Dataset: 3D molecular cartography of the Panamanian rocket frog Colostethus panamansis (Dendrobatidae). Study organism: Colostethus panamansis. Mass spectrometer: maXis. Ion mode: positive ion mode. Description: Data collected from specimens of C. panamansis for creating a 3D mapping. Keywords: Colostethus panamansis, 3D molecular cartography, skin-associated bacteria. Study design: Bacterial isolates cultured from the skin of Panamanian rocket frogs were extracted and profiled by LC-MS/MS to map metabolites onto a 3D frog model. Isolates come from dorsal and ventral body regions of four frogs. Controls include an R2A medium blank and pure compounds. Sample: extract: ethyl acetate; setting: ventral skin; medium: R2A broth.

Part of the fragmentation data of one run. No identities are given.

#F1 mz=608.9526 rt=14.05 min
M/Z | 115.0774 | 115.1137 | 117.0915 | 133.0810 | 164.1075 | 173.1545 | 174.1604 | 175.1289 | 177.1161 | 180.0395 | 185.1333 | 193.1513 | 221.1510 | 231.1942 | 233.1712 | 251.0316 | 276.1118 | 289.2296 | 311.2156 | 313.1964 | 323.1374 | 347.1881 | 365.1359 | 371.2385 | 485.3525 | 487.3277 | 489.3353 | 491.3259 | 503.3559 | 559.3759 | 591.3600 | 605.4960 | 605.8807 | 607.4500
Int. | 168 | 645 | 263 | 213 | 141 | 999 | 170 | 219 | 195 | 146 | 215 | 139 | 156 | 604 | 511 | 144 | 138 | 236 | 150 | 140 | 132 | 157 | 179 | 219 | 157 | 270 | 446 | 150 | 236 | 151 | 168 | 172 | 136 | 190

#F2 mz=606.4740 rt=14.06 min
M/Z | 117.0906 | 173.1565 | 175.1042 | 175.1280 | 185.1361 | 193.1372 | 214.1491 | 229.0435 | 231.1935 | 232.1970 | 233.1747 | 233.2216 | 251.1627 | 255.1199 | 289.2363 | 311.2264 | 350.2213 | 387.2786 | 425.3087 | 429.2724 | 485.3425 | 487.3198 | 489.3355 | 545.3694 | 562.3938 | 563.3951 | 588.3557 | 603.0466 | 603.3972 | 603.4799 | 604.4034 | 604.4659
Int. | 209 | 999 | 69 | 134 | 82 | 77 | 78 | 69 | 383 | 139 | 224 | 75 | 95 | 82 | 80 | 136 | 76 | 70 | 76 | 152 | 72 | 155 | 181 | 122 | 93 | 74 | 69 | 129 | 212 | 108 | 76 | 107

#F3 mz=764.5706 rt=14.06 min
M/Z | 101.0717 | 102.1274 | 133.0108 | 162.0418 | 165.0484 | 177.0573 | 197.0754 | 225.0305 | 227.0909 | 233.0810 | 234.9769 | 254.1078 | 313.0224 | 317.1467 | 323.3055 | 327.1230 | 337.0978 | 358.9574 | 375.2949 | 377.1656 | 418.2449 | 431.0782 | 581.9965 | 637.5565 | 647.4012 | 648.3539 | 704.0322 | 706.5576 | 706.6305 | 727.4760 | 760.5508 | 761.5030 | 761.9881 | 762.5203 | 762.5778 | 764.5635
Int. | 41 | 17 | 15 | 16 | 16 | 20 | 16 | 17 | 18 | 16 | 16 | 19 | 17 | 20 | 28 | 22 | 23 | 17 | 16 | 19 | 18 | 16 | 17 | 17 | 25 | 18 | 17 | 18 | 23 | 25 | 26 | 55 | 24 | 28 | 34 | 999

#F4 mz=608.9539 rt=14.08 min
M/Z | 115.1112 | 117.0899 | 173.1551 | 174.1570 | 175.1282 | 185.1327 | 207.1357 | 214.1521 | 231.1956 | 232.1954 | 233.1725 | 237.1109 | 249.2051 | 311.2146 | 337.1006 | 365.1399 | 369.2525 | 371.2414 | 429.2776 | 485.3476 | 543.3792 | 563.3728 | 603.4080 | 607.3080 | 607.4505
Int. | 318 | 140 | 999 | 124 | 200 | 164 | 80 | 81 | 412 | 91 | 166 | 73 | 92 | 82 | 79 | 72 | 109 | 179 | 262 | 97 | 77 | 95 | 73 | 78 | 104

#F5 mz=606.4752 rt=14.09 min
M/Z | 97.0685 | 115.1110 | 117.0902 | 157.1200 | 173.1513 | 174.1567 | 175.1320 | 185.0531 | 231.1951 | 233.1726 | 289.2336 | 291.2166 | 305.2425 | 312.2187 | 347.2789 | 369.2502 | 371.2368 | 407.3008 | 429.2838 | 445.3056 | 485.3642 | 489.3332 | 545.3535 | 563.3764 | 602.4724 | 603.3957 | 603.4713 | 603.5724 | 603.6972 | 604.3983 | 604.4724
Int. | 85 | 603 | 336 | 137 | 999 | 159 | 413 | 80 | 394 | 241 | 132 | 95 | 132 | 82 | 140 | 99 | 153 | 124 | 280 | 200 | 115 | 205 | 81 | 81 | 121 | 94 | 339 | 107 | 83 | 83 | 131

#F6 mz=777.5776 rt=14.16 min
M/Z | 133.0859 | 177.1111 | 773.6129 | 777.5687
Int. | 6 | 5 | 7 | 999

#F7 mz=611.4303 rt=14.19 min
M/Z | 115.1117 | 117.0888 | 173.1523 | 231.1960 | 233.1781 | 311.2156 | 371.2383 | 429.2864 | 609.4424 | 609.4698 | 611.4230
Int. | 13 | 6 | 27 | 17 | 6 | 6 | 10 | 8 | 5 | 6 | 999

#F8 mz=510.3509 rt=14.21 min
M/Z | 133.0863 | 144.0748 | 166.0903 | 177.1095 | 188.1038 | 239.1527 | 283.1742 | 333.1898 | 337.1011 | 377.2257 | 421.2414 | 441.3278 | 443.2931 | 481.2605 | 491.4254 | 499.3525 | 510.3453
Int. | 15 | 7 | 13 | 13 | 14 | 6 | 9 | 9 | 8 | 7 | 7 | 5 | 6 | 23 | 5 | 7 | 999

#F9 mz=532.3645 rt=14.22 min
M/Z | 133.0868 | 144.0778 | 166.0933 | 175.0943 | 177.1127 | 188.1009 | 221.1396 | 283.1706 | 333.1930 | 375.1993 | 377.2135 | 378.2233 | 421.2406 | 437.2399 | 471.3300 | 481.2675 | 525.2899 | 532.3592
Int. | 11 | 9 | 6 | 6 | 19 | 10 | 10 | 5 | 11 | 8 | 15 | 5 | 11 | 6 | 6 | 6 | 15 | 999

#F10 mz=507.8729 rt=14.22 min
M/Z | 133.0864 | 134.0936 | 144.0777 | 166.0889 | 175.0964 | 177.1144 | 178.1120 | 188.1033 | 210.1179 | 221.1363 | 239.1559 | 283.1752 | 289.1613 | 309.1872 | 333.1856 | 377.2146 | 393.2005 | 421.2415 | 435.2090 | 437.2312 | 469.3887 | 471.3301 | 481.2617
Int. | 999 | 153 | 300 | 219 | 108 | 727 | 119 | 267 | 134 | 267 | 133 | 156 | 101 | 106 | 318 | 321 | 116 | 208 | 135 | 127 | 116 | 121 | 431

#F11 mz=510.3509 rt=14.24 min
M/Z | 133.0840 | 144.0780 | 177.1124 | 188.1020 | 217.1066 | 317.2089 | 333.1939 | 337.1036 | 377.2202 | 419.2254 | 421.2385 | 437.2332 | 481.2600 | 510.3446
Int. | 24 | 10 | 19 | 7 | 5 | 15 | 7 | 5 | 8 | 5 | 7 | 7 | 13 | 999

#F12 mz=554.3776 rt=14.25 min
M/Z | 133.0853 | 144.0763 | 166.0901 | 177.1124 | 188.1017 | 210.1144 | 216.9215 | 226.9498 | 283.1751 | 333.1878 | 377.2135 | 419.2222 | 421.2390 | 525.2897 | 554.3708
Int. | 22 | 11 | 12 | 15 | 8 | 9 | 10 | 8 | 8 | 10 | 9 | 6 | 7 | 9 | 999

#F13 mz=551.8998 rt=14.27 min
M/Z | 133.0854 | 144.0758 | 166.0910 | 175.0956 | 177.1125 | 188.1033 | 210.1173 | 221.1365 | 232.1295 | 283.1740 | 333.1895 | 375.1985 | 377.2157 | 378.2141 | 419.2204 | 421.2387 | 481.2582 | 525.2866 | 529.3753
Int. | 948 | 571 | 789 | 155 | 999 | 539 | 358 | 602 | 159 | 493 | 300 | 280 | 454 | 150 | 168 | 617 | 215 | 538 | 191

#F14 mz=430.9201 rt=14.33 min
M/Z | 108.0926 | 125.0929 | 134.0170 | 137.0702 | 158.9633 | 182.1303 | 185.1145 | 221.1619 | 222.1496 | 223.1326 | 226.9495 | 249.1589 | 260.1397 | 294.1781 | 298.1673 | 299.1677 | 300.1687 | 368.2589 | 370.3532 | 382.2326 | 383.2370 | 387.1960 | 388.1909 | 429.3015
Int. | 69 | 73 | 67 | 146 | 999 | 112 | 43 | 61 | 47 | 42 | 428 | 49 | 42 | 46 | 56 | 125 | 87 | 45 | 42 | 61 | 99 | 234 | 108 | 94

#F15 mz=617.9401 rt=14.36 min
M/Z | 117.0890 | 124.0813 | 133.0858 | 144.0766 | 166.0875 | 177.1111 | 188.1009 | 210.1202 | 221.1356 | 283.1767 | 311.2925 | 333.1904 | 377.2138 | 385.2544 | 419.2204 | 421.2337 | 455.3340 | 483.7829 | 540.0090 | 613.3370 | 616.4276
Int. | 173 | 196 | 999 | 260 | 525 | 981 | 428 | 202 | 217 | 293 | 177 | 443 | 412 | 158 | 235 | 265 | 157 | 152 | 470 | 186 | 151

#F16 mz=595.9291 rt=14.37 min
M/Z | 111.0738 | 111.1172 | 131.0672 | 133.0851 | 146.0948 | 166.0897 | 177.1096 | 178.1146 | 188.1029 | 195.1227 | 210.1180 | 221.1370 | 283.1770 | 314.2446 | 327.2078 | 333.1897 | 377.2121 | 421.2475 | 457.3063 | 471.3238 | 527.4097 | 529.3524 | 569.3115 | 570.3082 | 573.3580 | 574.0275
Int. | 290 | 244 | 150 | 999 | 189 | 522 | 759 | 163 | 456 | 148 | 407 | 505 | 302 | 165 | 156 | 415 | 481 | 248 | 160 | 164 | 167 | 145 | 299 | 150 | 308 | 152

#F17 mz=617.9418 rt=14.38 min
M/Z | 102.0680 | 133.0851 | 134.0878 | 144.0781 | 166.0887 | 177.1127 | 178.1147 | 188.1041 | 199.1216 | 210.1163 | 221.1387 | 283.1736 | 309.1866 | 322.2351 | 327.2033 | 331.1687 | 333.1925 | 377.2150 | 378.2054 | 391.1940 | 415.9606 | 421.2414 | 477.9813 | 540.0076 | 569.3131 | 613.3466 | 615.4114
Int. | 139 | 926 | 208 | 304 | 575 | 999 | 261 | 312 | 239 | 198 | 344 | 225 | 182 | 151 | 185 | 195 | 178 | 601 | 199 | 170 | 141 | 302 | 186 | 522 | 186 | 180 | 135

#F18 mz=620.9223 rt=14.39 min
M/Z | 133.0845 | 144.0739 | 166.0944 | 177.1135 | 210.1118 | 221.1355 | 283.1726 | 287.9397 | 311.9551 | 327.1981 | 331.1700 | 331.9564 | 333.1841 | 373.9616 | 377.2179 | 393.9738 | 415.9736 | 421.2353 | 455.9817 | 475.9805 | 476.0031 | 477.9894 | 478.9949 | 540.0032 | 541.0115 | 558.0171 | 559.0262 | 600.6965 | 613.3394 | 617.3933 | 617.7325 | 617.9052 | 618.3951
Int. | 130 | 70 | 63 | 203 | 71 | 74 | 120 | 66 | 59 | 61 | 62 | 69 | 73 | 59 | 130 | 213 | 173 | 95 | 162 | 61 | 70 | 336 | 68 | 999 | 115 | 237 | 75 | 60 | 71 | 107 | 105 | 160 | 60

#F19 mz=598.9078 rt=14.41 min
M/Z | 124.0809 | 133.0856 | 134.0924 | 144.0771 | 166.0988 | 175.0981 | 177.1117 | 189.1100 | 199.0935 | 212.1346 | 222.1119 | 274.1063 | 274.1638 | 283.1742 | 311.2986 | 314.2548 | 331.1697 | 333.1925 | 344.9338 | 371.2219 | 377.2169 | 402.7041 | 428.7624 | 429.4631 | 461.2642 | 515.3530 | 529.3639 | 530.8788 | 545.0383 | 573.3561 | 582.9952 | 595.3893 | 595.9030 | 596.3821 | 597.3752 | 598.8998
Int. | 44 | 220 | 49 | 153 | 77 | 70 | 83 | 47 | 49 | 36 | 41 | 39 | 39 | 74 | 39 | 38 | 49 | 48 | 43 | 36 | 49 | 44 | 39 | 43 | 50 | 37 | 60 | 39 | 36 | 42 | 44 | 119 | 76 | 58 | 53 | 999

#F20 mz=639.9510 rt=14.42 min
M/Z | 124.0804 | 133.0862 | 144.0831 | 146.1003 | 155.0978 | 166.0909 | 177.1139 | 210.1169 | 214.9406 | 221.1382 | 268.1429 | 283.1701 | 309.1916 | 341.3670 | 354.2290 | 385.3732 | 421.2304 | 429.2841 | 465.2629 | 513.8549 | 543.3785 | 545.8712 | 555.0140 | 558.4119 | 562.8916 | 569.3264 | 604.0375 | 622.7040 | 623.4081 | 637.9400
Int. | 153 | 999 | 245 | 137 | 167 | 410 | 590 | 141 | 146 | 288 | 147 | 254 | 291 | 154 | 142 | 135 | 226 | 136 | 185 | 126 | 258 | 135 | 155 | 137 | 144 | 159 | 142 | 141 | 155 | 141

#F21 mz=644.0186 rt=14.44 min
M/Z | 111.9737 | 135.0873 | 140.0413 | 144.0811 | 146.0966 | 147.9838 | 160.0536 | 161.0490 | 161.0719 | 175.0858 | 196.9559 | 228.0864 | 232.9296 | 250.9475 | 260.9369 | 270.9048 | 283.1822 | 284.1308 | 293.2107 | 311.3031 | 318.8841 | 352.9852 | 377.2182 | 408.0357 | 490.7191 | 500.3864 | 519.2390 | 543.3671 | 577.0331 | 606.6910 | 617.7080 | 622.0264 | 640.9116 | 642.4299 | 642.5044 | 644.0152
Int. | 44 | 51 | 50 | 55 | 47 | 52 | 59 | 49 | 49 | 52 | 54 | 47 | 56 | 62 | 46 | 48 | 43 | 58 | 48 | 52 | 43 | 52 | 53 | 46 | 54 | 52 | 52 | 44 | 56 | 44 | 43 | 61 | 76 | 999 | 46 | 197

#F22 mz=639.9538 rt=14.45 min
M/Z | 117.0933 | 133.0855 | 135.0821 | 144.0755 | 145.0836 | 166.0887 | 177.1128 | 188.1034 | 196.0886 | 211.2398 | 221.1398 | 283.1736 | 333.1873 | 341.3423 | 348.8187 | 361.2200 | 377.1794 | 422.2604 | 430.1858 | 449.2737 | 482.1862 | 498.9340 | 500.3773 | 513.4210 | 557.4367 | 573.2834 | 589.0550 | 590.1086 | 601.4682 | 608.0434 | 615.3854 | 616.0539 | 629.4609 | 631.4349 | 637.4123 | 637.4560
Int. | 186 | 588 | 173 | 206 | 173 | 224 | 999 | 423 | 183 | 155 | 208 | 312 | 247 | 262 | 155 | 155 | 170 | 156 | 206 | 200 | 156 | 170 | 179 | 177 | 193 | 246 | 170 | 156 | 177 | 176 | 209 | 179 | 180 | 159 | 168 | 176

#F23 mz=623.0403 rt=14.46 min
M/Z | 269.9398 | 287.9456 | 289.9398 | 291.9413 | 292.9228 | 309.9502 | 331.9541 | 333.9489 | 351.9625 | 352.9495 | 373.9559 | 393.9694 | 395.9676 | 413.9768 | 415.9730 | 455.9858 | 457.9776 | 475.9916 | 477.9885 | 478.9945 | 540.0056 | 541.0095 | 558.0172 | 559.0179 | 620.4116 | 620.9208 | 621.4143 | 623.0320
Int. | 46 | 37 | 45 | 40 | 40 | 41 | 94 | 39 | 46 | 34 | 37 | 215 | 36 | 108 | 131 | 151 | 40 | 160 | 340 | 37 | 839 | 87 | 224 | 43 | 121 | 63 | 50 | 999

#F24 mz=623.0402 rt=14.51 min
M/Z | 125.9914 | 204.9722 | 269.9369 | 274.9292 | 287.9453 | 289.9431 | 290.9292 | 291.9393 | 311.9506 | 329.9577 | 331.9532 | 333.9498 | 349.9639 | 351.9588 | 352.9438 | 373.9726 | 393.9691 | 395.9662 | 413.9727 | 415.9724 | 455.9868 | 457.9872 | 475.9936 | 477.9889 | 478.9930 | 540.0051 | 541.0061 | 558.0190 | 620.4078 | 620.9110 | 623.0320
Int. | 54 | 43 | 48 | 39 | 41 | 70 | 65 | 43 | 56 | 47 | 126 | 62 | 43 | 118 | 41 | 54 | 209 | 48 | 143 | 112 | 165 | 69 | 235 | 367 | 45 | 851 | 110 | 320 | 68 | 38 | 999

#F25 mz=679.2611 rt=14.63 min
M/Z | 102.0249 | 140.0771 | 155.1203 | 162.9172 | 164.0768 | 173.0221 | 249.0962 | 331.9152 | 337.1091 | 338.1084 | 344.7038 | 357.1163 | 363.1747 | 365.1340 | 366.1408 | 370.6822 | 372.1672 | 383.1444 | 417.0881 | 435.7086 | 445.2105 | 445.2885 | 462.8768 | 477.7267 | 504.7234 | 507.1560 | 542.1635 | 544.2809 | 587.3977 | 596.6688 | 601.0667 | 606.3870 | 622.0334 | 639.0685 | 658.2567 | 662.0171
Int. | 56 | 64 | 58 | 69 | 43 | 42 | 60 | 65 | 487 | 88 | 51 | 41 | 44 | 999 | 200 | 40 | 56 | 56 | 48 | 58 | 41 | 50 | 42 | 69 | 47 | 57 | 45 | 48 | 52 | 44 | 48 | 48 | 54 | 50 | 41 | 45

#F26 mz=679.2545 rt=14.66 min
M/Z | 123.0813 | 174.9740 | 181.0402 | 210.9135 | 215.0242 | 254.8564 | 263.3315 | 337.1052 | 338.1099 | 353.9417 | 361.8438 | 365.1369 | 365.2369 | 366.1392 | 367.1492 | 392.0867 | 398.2797 | 437.3402 | 489.3003 | 494.7829 | 509.7919 | 520.9497 | 540.0379 | 565.6675 | 565.8635 | 574.3006 | 604.7233 | 609.7250 | 620.2561 | 622.0374 | 629.0695 | 676.4483
Int. | 44 | 43 | 45 | 50 | 44 | 40 | 64 | 595 | 65 | 43 | 51 | 999 | 44 | 264 | 66 | 45 | 40 | 45 | 51 | 40 | 47 | 48 | 43 | 44 | 40 | 52 | 42 | 40 | 45 | 79 | 56 | 52

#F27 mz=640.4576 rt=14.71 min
M/Z | 133.0877 | 144.0748 | 177.1119 | 221.1345 | 242.0422 | 253.0739 | 337.1049 | 349.1784 | 368.3995 | 379.2170 | 406.0175 | 428.0074 | 468.0805 | 469.2419 | 471.3204 | 491.9809 | 500.8837 | 529.3655 | 533.1535 | 551.2103 | 554.5227 | 579.7292 | 580.9187 | 588.4339 | 592.8955 | 594.4742 | 602.0118 | 610.8009 | 612.9637 | 613.0897 | 615.8607 | 617.3618 | 621.0970 | 622.0186 | 622.1014 | 623.0347
Int. | 999 | 352 | 314 | 247 | 243 | 243 | 272 | 295 | 407 | 269 | 256 | 403 | 304 | 259 | 333 | 291 | 307 | 266 | 320 | 237 | 275 | 237 | 237 | 240 | 288 | 266 | 416 | 410 | 371 | 237 | 343 | 317 | 275 | 730 | 320 | 250

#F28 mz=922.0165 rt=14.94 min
M/Z | 195.0958 | 300.9075 | 301.1349 | 468.4008 | 542.7473 | 555.0031 | 561.9418 | 568.6843 | 587.1184 | 594.6569 | 598.4070 | 602.4108 | 603.8348 | 622.0222 | 633.4007 | 652.0236 | 711.9806 | 747.9385 | 778.5093 | 789.6411 | 796.6028 | 800.7487 | 802.5281 | 850.6177 | 878.5144 | 922.0080
Int. | 77 | 68 | 58 | 78 | 55 | 61 | 76 | 57 | 59 | 62 | 64 | 54 | 62 | 137 | 58 | 57 | 59 | 58 | 66 | 79 | 69 | 88 | 75 | 68 | 59 | 999

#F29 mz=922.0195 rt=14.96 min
M/Z | 261.0026 | 301.1404 | 305.2502 | 424.8760 | 526.0189 | 570.7709 | 574.9684 | 578.0765 | 622.0224 | 623.0712 | 631.3229 | 673.9487 | 704.1771 | 771.3007 | 784.6242 | 789.9875 | 791.0005 | 836.6846 | 887.6760 | 922.0178
Int. | 55 | 102 | 68 | 69 | 61 | 57 | 66 | 72 | 153 | 65 | 83 | 61 | 54 | 80 | 59 | 135 | 74 | 60 | 56 | 999

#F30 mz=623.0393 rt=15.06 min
M/Z | 289.9424 | 329.9588 | 331.9527 | 333.9512 | 351.9590 | 353.9550 | 393.9691 | 413.9733 | 415.9716 | 455.9870 | 457.9837 | 475.9944 | 477.9896 | 478.9876 | 540.0059 | 541.0087 | 558.0169 | 559.0222 | 623.0321
Int. | 69 | 38 | 88 | 36 | 59 | 36 | 166 | 91 | 117 | 186 | 43 | 159 | 258 | 51 | 832 | 120 | 237 | 41 | 999

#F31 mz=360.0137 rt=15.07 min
M/Z | 105.0342 | 105.0525 | 106.0383 | 149.0609 | 163.0468 | 163.0737 | 164.0800 | 164.0987 | 181.0453 | 233.9434 | 235.0223 | 255.9374 | 263.0733 | 276.9858 | 280.9965 | 298.9963 | 320.0822 | 324.8476 | 327.8387 | 334.8808 | 342.8509 | 349.8825 | 353.9454
Int. | 332 | 84 | 85 | 125 | 65 | 999 | 61 | 75 | 59 | 52 | 63 | 55 | 54 | 53 | 60 | 80 | 83 | 58 | 58 | 52 | 49 | 60 | 52

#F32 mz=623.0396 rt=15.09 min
M/Z | 289.9422 | 331.9557 | 351.9611 | 352.9439 | 391.9707 | 393.9706 | 413.9771 | 415.9704 | 455.9885 | 457.9804 | 475.9931 | 477.9888 | 540.0069 | 541.0076 | 558.0172 | 623.0323
Int. | 56 | 93 | 79 | 41 | 37 | 194 | 133 | 113 | 151 | 57 | 161 | 300 | 861 | 109 | 283 | 999

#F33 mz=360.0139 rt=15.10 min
M/Z | 105.0346 | 109.0980 | 120.9754 | 149.0609 | 163.0484 | 163.0759 | 164.0844 | 164.8521 | 198.9081 | 224.9267 | 232.8907 | 236.8778 | 236.9935 | 274.9454 | 276.9408 | 277.0005 | 297.0517 | 298.9928 | 299.8375 | 302.8719 | 307.9892 | 308.9918 | 309.9882 | 323.8819 | 327.9992 | 336.9466 | 341.2224 | 353.0180
Int. | 339 | 54 | 122 | 119 | 60 | 999 | 132 | 55 | 61 | 59 | 53 | 57 | 49 | 78 | 50 | 60 | 64 | 103 | 61 | 52 | 65 | 83 | 60 | 53 | 59 | 55 | 58 | 59

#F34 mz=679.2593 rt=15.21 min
M/Z | 171.0879 | 259.0849 | 287.1492 | 337.1084 | 337.2185 | 338.1147 | 365.1343 | 366.1413 | 367.1322 | 395.3515 | 403.7796 | 424.2112 | 431.8367 | 481.2548 | 508.3884 | 542.0715 | 576.4955 | 594.2469 | 622.0292 | 650.9836
Int. | 46 | 49 | 61 | 461 | 48 | 57 | 999 | 271 | 57 | 68 | 50 | 49 | 40 | 52 | 47 | 53 | 45 | 43 | 200 | 47

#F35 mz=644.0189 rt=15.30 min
M/Z | 127.9856 | 149.0596 | 163.0689 | 188.9242 | 210.0487 | 337.1089 | 344.8749 | 371.9535 | 396.2110 | 400.9629 | 430.3661 | 435.6982 | 442.7629 | 463.0997 | 475.1060 | 481.8580 | 504.6675 | 504.7277 | 505.0208 | 507.0780 | 516.9526 | 517.7175 | 532.9968 | 541.7580 | 577.2383 | 581.7807 | 582.0074 | 585.8221 | 597.8324 | 602.0251 | 605.0012 | 622.0352 | 623.9955 | 644.0126
Int. | 67 | 111 | 105 | 79 | 57 | 94 | 63 | 58 | 58 | 65 | 58 | 59 | 64 | 115 | 63 | 58 | 54 | 73 | 54 | 86 | 74 | 69 | 76 | 70 | 90 | 62 | 60 | 54 | 85 | 285 | 62 | 122 | 74 | 999

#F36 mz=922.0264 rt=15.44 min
M/Z | 106.0291 | 140.0742 | 301.1402 | 337.1066 | 381.1537 | 556.6454 | 574.7062 | 611.8296 | 614.6994 | 622.0325 | 627.5801 | 631.6516 | 644.0261 | 686.3919 | 706.0165 | 789.9774 | 816.6346
Int. | 246 | 332 | 428 | 342 | 243 | 233 | 233 | 267 | 370 | 999 | 233 | 277 | 520 | 240 | 229 | 253 | 250

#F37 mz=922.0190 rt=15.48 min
M/Z | 132.9878 | 162.0617 | 180.1812 | 192.1428 | 250.9275 | 337.1145 | 391.9227 | 530.6475 | 606.1804 | 618.6717 | 622.0283 | 623.0531 | 627.4868 | 644.0093 | 651.9676 | 654.1116 | 742.7906 | 750.0093 | 783.7053 | 842.7776 | 877.5836 | 922.0132
Int. | 92 | 47 | 44 | 52 | 54 | 103 | 67 | 47 | 55 | 52 | 162 | 41 | 47 | 56 | 56 | 57 | 49 | 65 | 56 | 46 | 46 | 999

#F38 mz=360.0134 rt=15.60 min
M/Z | 105.0318 | 106.0353 | 163.0758 | 164.0804 | 209.9087 | 307.9988 | 327.9951
Int. | 224 | 56 | 999 | 106 | 44 | 44 | 43

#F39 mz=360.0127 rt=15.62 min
M/Z | 105.0350 | 123.0506 | 149.0586 | 163.0760 | 164.0782 | 178.9715 | 254.0363 | 288.9892 | 319.9948 | 328.8672
Int. | 309 | 41 | 58 | 999 | 133 | 57 | 41 | 67 | 58 | 40

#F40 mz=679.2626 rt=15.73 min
M/Z | 203.0295 | 307.1346 | 337.0996 | 356.9008 | 365.1362 | 366.1416 | 367.1474 | 450.7646 | 519.9780 | 537.3074 | 585.8452 | 590.7500 | 602.0262 | 606.7560 | 617.2534 | 622.0358 | 623.0448
Int. | 50 | 48 | 300 | 41 | 999 | 182 | 83 | 42 | 48 | 45 | 52 | 44 | 45 | 44 | 52 | 58 | 62
